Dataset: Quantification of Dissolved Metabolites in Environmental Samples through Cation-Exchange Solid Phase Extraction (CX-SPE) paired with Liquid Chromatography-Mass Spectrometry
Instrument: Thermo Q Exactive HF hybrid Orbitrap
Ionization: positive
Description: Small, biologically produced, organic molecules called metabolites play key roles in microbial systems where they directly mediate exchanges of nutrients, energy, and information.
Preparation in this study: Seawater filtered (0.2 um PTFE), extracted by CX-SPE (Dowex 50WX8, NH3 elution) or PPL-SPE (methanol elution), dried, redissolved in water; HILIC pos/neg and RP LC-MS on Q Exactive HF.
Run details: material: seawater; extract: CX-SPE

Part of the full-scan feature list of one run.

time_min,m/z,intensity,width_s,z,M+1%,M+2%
10.98,89.072,1.4e5,5,-,-,-
10.98,128.118,1.3e5,5,-,-,-
10.98,140.118,1.2e5,4,-,-,-
10.98,117.066,1.2e5,5,-,-,-
10.98,153.114,1.2e5,3,-,-,-
10.98,100.087,1.2e5,4,-,-,-
10.98,151.098,1.1e5,4,-,-,-
10.98,138.103,1.1e5,5,-,-,-
10.98,142.098,1.1e5,5,-,-,-
10.98,137.082,1.1e5,5,-,-,-
10.98,150.103,1.0e5,4,-,-,-
10.98,116.082,1.0e5,4,-,-,-
10.98,131.082,1.0e5,15,-,-,-
10.98,136.087,9.9e4,5,-,-,-
10.98,168.113,9.6e4,5,-,-,-
10.98,139.098,8.6e4,4,-,-,-
10.98,117.103,8.2e4,4,-,-,-
10.98,152.118,7.5e4,4,-,-,-
10.98,96.056,7.4e4,11,-,-,-
10.98,163.098,7.3e4,7,-,-,-
10.98,145.097,6.9e4,6,-,-,-
10.98,146.093,6.8e4,5,-,-,-
10.98,114.067,6.8e4,5,-,-,-
10.98,100.051,6.1e4,4,-,-,-
10.98,181.109,6.0e4,5,-,-,-
10.98,167.093,6.0e4,4,-,-,-
10.98,112.062,5.9e4,13,-,-,-
10.98,144.077,5.8e4,5,-,-,-
10.98,170.093,5.7e4,6,-,-,-
10.98,170.129,5.0e4,6,-,-,-
10.98,179.093,4.7e4,8,-,-,-
10.98,141.102,4.5e4,8,-,-,-
10.98,174.087,4.2e4,32,-,-,-
10.98,184.108,4.1e4,5,-,-,-
10.98,185.140,3.8e4,3,-,-,-
10.98,177.114,3.4e4,4,-,-,-
10.98,160.108,3.3e4,7,-,-,-
10.98,180.113,3.1e4,9,-,-,-
10.98,206.103,3.0e4,14,-,-,-
10.98,175.098,3.0e4,18,-,-,-
10.98,86.072,2.9e4,9,-,-,-
10.98,153.102,2.7e4,15,-,-,-
10.98,164.118,2.7e4,8,-,-,-
10.98,89.108,2.6e4,34,-,-,-
10.98,100.040,2.6e4,56,-,-,-
10.98,155.082,2.6e4,30,-,-,-
10.98,130.061,2.5e4,28,-,-,-
10.98,137.107,2.4e4,20,-,-,-
10.98,127.050,2.3e4,3,-,-,-
10.98,137.071,2.3e4,42,-,-,-
10.98,169.097,2.3e4,25,-,-,-
10.98,173.092,2.2e4,27,-,-,-
10.98,84.081,2.2e4,68,-,-,-
10.98,162.103,2.1e4,53,-,-,-
10.98,159.113,1.9e4,11,-,-,-
10.98,121.076,1.8e4,74,-,-,-
10.99,106.053,4.0e4,7,-,-,-
11.01,108.045,2.3e4,33,-,-,-
11.01,120.081,1.8e4,17,-,-,-
11.01,70.041,1.7e4,18,-,-,-
11.04,336.326,1.9e4,292,-,-,-
11.04,136.076,1.7e4,63,-,-,-
11.04,397.398,1.7e4,81,-,-,-
11.06,106.053,4.0e4,81,-,-,-
11.06,274.996,2.4e4,6,-,-,-
11.06,722.510,1.9e4,102,-,-,-
11.06,225.087,1.7e4,13,-,-,-
11.07,430.023,2.3e4,133,-,-,-
11.07,578.274,1.7e4,19,-,-,-
11.09,84.045,3.8e4,34,-,-,-
11.09,117.055,3.1e4,11,-,-,-
11.09,232.062,2.0e4,84,-,-,-
11.09,246.134,1.7e4,7,-,-,-
11.11,105.045,7.3e4,75,-,-,-
11.11,245.113,6.2e4,12,-,-,-
11.11,136.022,5.1e4,40,-,-,-
11.11,224.100,2.0e4,34,-,-,-
11.14,202.180,2.0e4,46,-,-,-
11.14,243.109,1.8e4,8,-,-,-
11.17,134.081,1.7e4,33,-,-,-
11.20,323.057,6.9e4,471,-,-,-
11.20,139.097,2.0e4,14,-,-,-
11.22,266.173,2.0e4,152,-,-,-
11.25,112.040,2.3e4,113,-,-,-
11.26,258.110,1.7e4,10,-,-,-
11.26,384.221,1.7e4,52,-,-,-
11.33,151.062,4.5e4,10,-,-,-
11.33,452.322,1.7e4,110,-,-,-
11.34,136.022,5.9e4,12,-,-,-
11.34,564.144,3.1e4,19,-,-,-
11.36,352.059,5.6e4,18,-,-,-
11.36,431.033,5.2e4,20,-,-,-
11.36,608.107,2.6e4,21,-,-,-
11.36,412.993,1.9e4,28,-,-,-
11.41,122.060,1.8e4,199,-,-,-
11.41,397.974,1.7e4,19,-,-,-
11.43,141.047,6.5e4,23,-,-,-
11.43,453.015,5.5e4,18,-,-,-
11.43,245.079,4.1e4,254,-,-,-
11.43,586.126,2.4e4,22,-,-,-
11.43,186.222,1.9e4,32,-,-,-
11.44,397.020,1.4e5,19,-,-,-
11.44,419.001,4.3e4,19,-,-,-
11.44,474.997,3.8e4,22,-,-,-
11.44,129.957,1.8e4,9,-,-,-
11.44,143.154,1.6e4,50,-,-,-
11.51,114.103,3.2e4,7,-,-,-
11.51,137.082,2.8e4,5,-,-,-
11.51,141.074,2.6e4,9,-,-,-
11.51,133.064,2.2e4,58,-,-,-
11.51,291.069,2.0e4,40,-,-,-
11.52,140.034,3.0e4,110,-,-,-
11.55,150.014,1.8e4,29,-,-,-
11.55,88.040,1.8e4,30,-,-,-
11.60,106.050,7.7e4,28,-,-,-
11.60,210.998,1.9e4,12,-,-,-
11.62,172.097,2.1e4,20,-,-,-
11.62,587.750,1.7e4,22,-,-,-
11.63,532.440,1.9e4,154,-,-,-
11.65,189.124,3.6e4,15,-,-,-
11.67,179.065,3.7e4,106,-,-,-
11.67,93.034,1.7e4,74,-,-,-
11.68,144.113,2.7e4,8,-,-,-
11.68,100.051,2.2e4,28,-,-,-
11.68,139.098,1.9e4,14,-,-,-
11.73,102.067,5.2e4,11,-,-,-
11.73,154.098,5.1e4,4,-,-,-
11.73,141.074,4.7e4,6,-,-,-
11.73,114.103,4.5e4,4,-,-,-
11.73,130.098,3.7e4,11,-,-,-
11.73,169.109,2.8e4,8,-,-,-
11.73,116.082,2.4e4,8,-,-,-
11.73,123.067,2.1e4,10,-,-,-
11.73,128.118,2.0e4,11,-,-,-
11.73,182.129,1.7e4,9,-,-,-
11.73,152.118,1.7e4,8,-,-,-
11.80,153.114,1.9e4,9,-,-,-
11.81,76.040,1.2e5,16,-,-,-
11.81,132.077,1.2e5,10,-,-,-
11.81,103.051,1.1e5,10,-,-,-
11.83,117.066,1.0e5,15,-,-,-
11.83,365.106,6.8e4,64,-,-,-
11.83,294.952,5.9e4,253,-,-,-
11.83,130.050,3.7e4,17,-,-,-
11.83,120.004,2.1e4,13,-,-,-
11.83,192.025,1.9e4,14,-,-,-
11.86,278.903,1.0e5,100,-,-,-
11.88,291.069,1.7e4,18,-,-,-
11.89,140.959,7.2e4,110,-,-,-
11.93,99.092,5.2e4,7,-,-,-
11.93,154.098,4.7e4,7,-,-,-
11.93,137.082,3.4e4,11,-,-,-
11.93,170.093,2.7e4,8,-,-,-
11.93,141.066,1.8e4,16,-,-,-
11.93,134.071,1.7e4,38,-,-,-
11.94,102.067,5.8e4,6,-,-,-
11.94,114.103,5.4e4,5,-,-,-
11.94,148.097,1.8e4,85,-,-,-
11.96,184.073,1.9e4,15,-,-,-
11.97,338.870,2.1e4,91,-,-,-
11.97,279.903,1.8e4,68,-,-,-
11.97,413.266,1.8e4,85,-,-,-
11.97,262.900,1.6e4,50,-,-,-
11.99,360.150,2.9e4,64,-,-,-
11.99,131.163,1.8e4,115,-,-,-
12.01,400.888,6.1e4,88,-,-,-
12.01,378.863,2.4e4,50,-,-,-
12.05,587.249,3.4e4,71,1,41,-
12.05,336.862,2.2e4,70,-,-,-
12.05,335.978,2.0e4,91,-,-,-
12.05,198.085,1.8e4,15,-,-,-
12.07,176.103,3.9e4,19,-,-,-
12.09,134.045,4.5e4,18,-,-,-
12.09,356.881,3.5e4,68,-,-,-
12.09,178.009,2.2e4,17,-,-,-
12.09,230.150,1.9e4,189,-,-,-
12.09,276.895,1.9e4,70,-,-,-
12.09,464.993,1.7e4,19,-,-,-
12.10,396.917,2.1e4,66,-,-,-
12.12,218.936,8.3e4,99,-,-,-
12.12,384.221,1.7e4,12,-,-,-
12.15,296.045,2.1e4,18,-,-,-
12.15,199.991,2.0e4,14,-,-,-
12.15,126.077,1.8e4,4,-,-,-
12.17,347.139,5.4e4,10,-,-,-
12.18,105.045,6.7e4,43,-,-,-
12.18,274.996,3.2e4,11,-,-,-
12.20,118.061,6.3e4,11,-,-,-
12.20,157.950,2.1e4,10,-,-,-
12.22,148.926,2.0e4,8,-,-,-
12.23,201.033,8.1e4,11,-,-,-
12.23,223.015,2.1e4,10,-,-,-
12.25,154.098,4.8e4,13,-,-,-
12.25,168.113,3.7e4,15,-,-,-
12.28,161.129,4.3e4,173,-,-,-
12.30,113.108,1.0e5,13,-,-,-
12.30,103.087,8.4e4,13,-,-,-
12.30,114.103,7.8e4,8,-,-,-
12.30,99.092,6.9e4,12,-,-,-
12.30,130.098,6.6e4,8,-,-,-
12.30,102.067,5.6e4,12,-,-,-
12.30,142.098,4.8e4,12,-,-,-
12.30,128.118,4.3e4,8,-,-,-
12.30,150.103,4.0e4,12,-,-,-
12.30,144.113,3.9e4,6,-,-,-
12.30,153.114,3.6e4,11,-,-,-
12.30,116.082,3.6e4,8,-,-,-
12.30,139.098,3.5e4,9,-,-,-
12.30,169.109,3.5e4,7,-,-,-
12.30,130.134,3.4e4,10,-,-,-
12.30,141.074,3.1e4,7,-,-,-
12.30,137.082,2.9e4,13,-,-,-
12.30,99.067,2.6e4,6,-,-,-
12.30,156.113,2.5e4,7,-,-,-
12.30,170.129,2.3e4,18,-,-,-
12.30,155.093,2.3e4,10,-,-,-
12.30,141.102,2.0e4,43,-,-,-
12.30,158.093,2.0e4,10,-,-,-
12.30,167.129,1.9e4,5,-,-,-
12.30,152.118,1.9e4,30,-,-,-
12.30,181.109,1.9e4,13,-,-,-
12.30,88.088,1.9e4,13,-,-,-
12.30,86.072,1.8e4,50,-,-,-
12.30,177.114,1.7e4,13,-,-,-
12.30,153.102,1.6e4,11,-,-,-
12.31,170.093,1.9e4,12,-,-,-
12.33,85.040,1.7e4,67,-,-,-
12.35,179.012,1.7e4,6,-,-,-
12.36,322.867,2.3e4,73,-,-,-
12.36,126.078,1.9e4,33,-,-,-
12.36,304.900,1.7e4,39,-,-,-
12.43,300.885,6.3e4,89,-,-,-
12.43,402.016,2.5e4,21,-,-,-
12.46,106.053,3.9e4,227,-,-,-
12.46,240.919,3.6e4,72,-,-,-
12.46,340.882,3.3e4,25,-,-,-
12.46,382.877,2.2e4,101,-,-,-
12.46,133.063,1.9e4,20,-,-,-
12.46,120.941,1.8e4,58,-,-,-
12.48,180.049,1.7e4,9,-,-,-
12.50,318.900,1.9e4,24,-,-,-
12.50,402.883,1.9e4,39,-,-,-
12.50,340.042,1.8e4,81,-,-,-
12.51,250.892,2.9e4,32,-,-,-
12.53,432.238,1.7e4,128,-,-,-
12.58,204.033,3.4e4,22,-,-,-
12.58,587.750,2.6e4,71,-,-,-
12.58,187.006,1.7e4,23,-,-,-
12.63,114.103,3.0e4,5,-,-,-
12.63,137.082,2.2e4,6,-,-,-
12.63,216.097,1.9e4,13,-,-,-
12.63,610.215,1.7e4,8,-,-,-
12.63,139.098,1.7e4,9,-,-,-
12.65,371.187,1.2e5,11,-,-,-
12.65,483.110,8.8e4,11,-,-,-
12.65,435.105,7.7e4,13,-,-,-
12.65,461.128,7.6e4,12,-,-,-
12.65,337.153,3.6e4,13,-,-,-
12.65,296.045,2.8e4,22,-,-,-
12.65,374.195,2.5e4,9,-,-,-
12.65,437.101,2.5e4,10,-,-,-
12.65,505.092,2.4e4,13,-,-,-
12.65,457.087,2.3e4,11,-,-,-
12.65,477.104,1.6e4,9,-,-,-
12.66,588.233,8.4e4,11,-,-,-
12.66,89.042,2.0e4,9,-,-,-
12.68,398.125,3.2e4,13,-,-,-
12.68,379.150,2.5e4,12,-,-,-
12.69,393.120,5.0e4,12,-,-,-
12.71,162.087,1.9e4,7,-,-,-
12.73,543.162,2.9e4,8,-,-,-
12.74,521.180,3.5e4,7,-,-,-
12.76,333.039,3.5e4,9,-,-,-
12.78,127.025,8.0e4,12,-,-,-
12.78,238.977,7.1e4,13,-,-,-
12.78,294.969,5.8e4,13,-,-,-
12.78,378.111,4.8e4,12,-,-,-
12.78,311.057,4.2e4,8,-,-,-
12.78,400.093,3.8e4,12,-,-,-
12.78,246.964,3.4e4,12,-,-,-
12.78,355.021,3.2e4,9,-,-,-
12.78,172.024,2.3e4,11,-,-,-
12.78,195.013,2.1e4,12,-,-,-
12.78,184.980,1.8e4,17,-,-,-
12.78,428.083,1.7e4,12,-,-,-
12.78,422.075,1.7e4,11,-,-,-
12.78,458.052,1.6e4,9,-,-,-
12.79,228.998,1.3e5,13,-,-,-
12.79,204.979,2.8e4,13,-,-,-
12.79,170.012,2.0e4,12,-,-,-
12.79,722.510,1.6e4,18,-,-,-
12.81,216.995,1.3e5,13,-,-,-
12.82,334.962,2.4e4,12,-,-,-
12.87,278.969,1.9e4,14,-,-,-
12.95,157.134,1.9e4,166,-,-,-
12.95,276.895,1.7e4,78,-,-,-
12.97,296.053,6.1e4,83,-,-,-
12.97,340.042,1.8e4,88,-,-,-
13.00,352.047,2.2e4,53,-,-,-
13.00,120.941,1.8e4,92,-,-,-
13.02,378.863,1.8e4,58,-,-,-
13.02,317.997,1.7e4,84,-,-,-
13.07,322.867,1.9e4,36,-,-,-
13.09,105.045,6.2e4,128,-,-,-
13.09,294.874,1.8e4,56,-,-,-
13.13,78.956,4.9e4,212,-,-,-
13.25,362.023,5.3e4,86,-,-,-
13.37,397.398,1.7e4,108,-,-,-
13.38,178.993,3.2e4,27,-,-,-
13.38,133.064,1.7e4,18,-,-,-
13.40,222.950,1.7e4,95,-,-,-
13.42,193.002,4.2e4,177,-,-,-
13.42,224.100,1.7e4,241,-,-,-
13.45,141.983,2.1e4,200,-,-,-
13.48,202.934,2.9e4,85,-,-,-
13.53,113.108,8.0e4,5,-,-,-
13.53,102.067,5.4e4,5,-,-,-
13.53,154.098,4.2e4,4,-,-,-
13.53,144.113,3.1e4,30,-,-,-
13.53,141.102,1.9e4,16,-,-,-
13.53,170.093,1.9e4,6,-,-,-
13.55,214.984,2.4e4,168,-,-,-
13.55,126.078,2.0e4,66,-,-,-
13.57,130.958,1.9e4,93,-,-,-
13.58,292.876,4.4e4,83,-,-,-
13.58,230.916,4.3e4,92,-,-,-
13.58,200.975,2.6e4,28,-,-,-
13.58,322.910,2.5e4,94,-,-,-
13.58,335.978,1.8e4,111,-,-,-
13.60,208.934,3.4e4,104,-,-,-
13.60,402.883,2.5e4,80,-,-,-
13.62,146.926,2.0e4,91,-,-,-
13.62,194.997,1.8e4,178,-,-,-
13.68,198.965,1.8e4,13,-,-,-
13.70,332.869,2.2e4,82,-,-,-
13.70,162.929,1.9e4,91,-,-,-
13.72,96.056,6.6e4,17,-,-,-
13.72,120.056,4.2e4,11,-,-,-
13.72,120.081,1.8e4,29,-,-,-
13.72,108.045,1.6e4,26,-,-,-
13.73,112.062,6.5e4,11,-,-,-
13.73,340.882,5.0e4,83,-,-,-
13.73,402.016,2.8e4,84,-,-,-
13.73,144.081,2.2e4,8,-,-,-
13.73,70.041,1.8e4,19,-,-,-
13.73,106.066,1.7e4,26,-,-,-
13.75,252.025,4.3e4,88,-,-,-
13.75,260.981,3.3e4,10,-,-,-
13.75,164.971,1.9e4,168,-,-,-
13.75,540.211,1.7e4,62,-,-,-
13.76,103.095,1.6e4,135,-,-,-
13.78,97.051,2.0e4,17,-,-,-
13.80,186.953,1.8e4,170,-,-,-
13.81,186.912,3.5e4,83,-,-,-
13.83,86.097,1.7e4,28,-,-,-
13.86,305.048,1.8e4,15,-,-,-
13.88,246.965,6.0e4,17,-,-,-
13.88,308.939,1.8e4,15,-,-,-
13.89,268.947,4.1e4,15,-,-,-
13.89,380.900,1.7e4,80,-,-,-
13.93,164.930,2.3e4,64,-,-,-
13.94,274.910,1.2e5,85,-,-,-
13.94,181.034,7.2e4,260,-,-,-
13.94,92.071,4.1e4,249,-,-,-
13.94,287.991,2.0e4,13,-,-,-
13.96,380.875,2.3e4,81,-,-,-
13.96,209.013,2.0e4,182,-,-,-
13.99,290.884,2.7e4,80,-,-,-
14.01,200.968,1.9e4,152,-,-,-
14.01,232.912,1.8e4,94,-,-,-
14.04,178.986,3.5e4,176,-,-,-
14.07,207.018,5.0e4,192,-,-,-
14.07,142.948,1.9e4,37,-,-,-
14.09,184.920,3.2e4,86,-,-,-
14.09,226.905,3.1e4,87,-,-,-
14.12,296.918,3.3e4,84,-,-,-
14.12,276.962,1.8e4,44,-,-,-
14.14,250.892,4.4e4,84,-,-,-
14.14,202.922,2.8e4,85,-,-,-
14.14,194.988,1.8e4,17,-,-,-
14.15,318.901,3.5e4,83,-,-,-
14.15,216.970,1.8e4,12,-,-,-
14.17,270.885,3.3e4,36,-,-,-
14.17,129.957,3.2e4,89,-,-,-
14.17,310.877,2.7e4,23,-,-,-
14.19,422.869,2.2e4,83,-,-,-
14.29,306.920,2.2e4,18,-,-,-
14.30,140.986,9.4e4,66,-,-,-
14.30,304.923,5.0e4,18,-,-,-
14.30,326.905,3.4e4,17,-,-,-
14.30,352.929,2.4e4,16,-,-,-
14.30,436.911,1.7e4,15,-,-,-
14.32,364.935,2.9e4,18,-,-,-
14.32,414.904,1.7e4,18,-,-,-
14.35,448.959,9.6e4,12,-,-,-
14.35,286.957,6.8e4,18,-,-,-
14.35,465.985,6.6e4,12,-,-,-
14.35,492.923,4.8e4,14,-,-,-
14.35,694.916,4.7e4,11,1,29,-
14.35,486.915,4.4e4,13,-,-,-
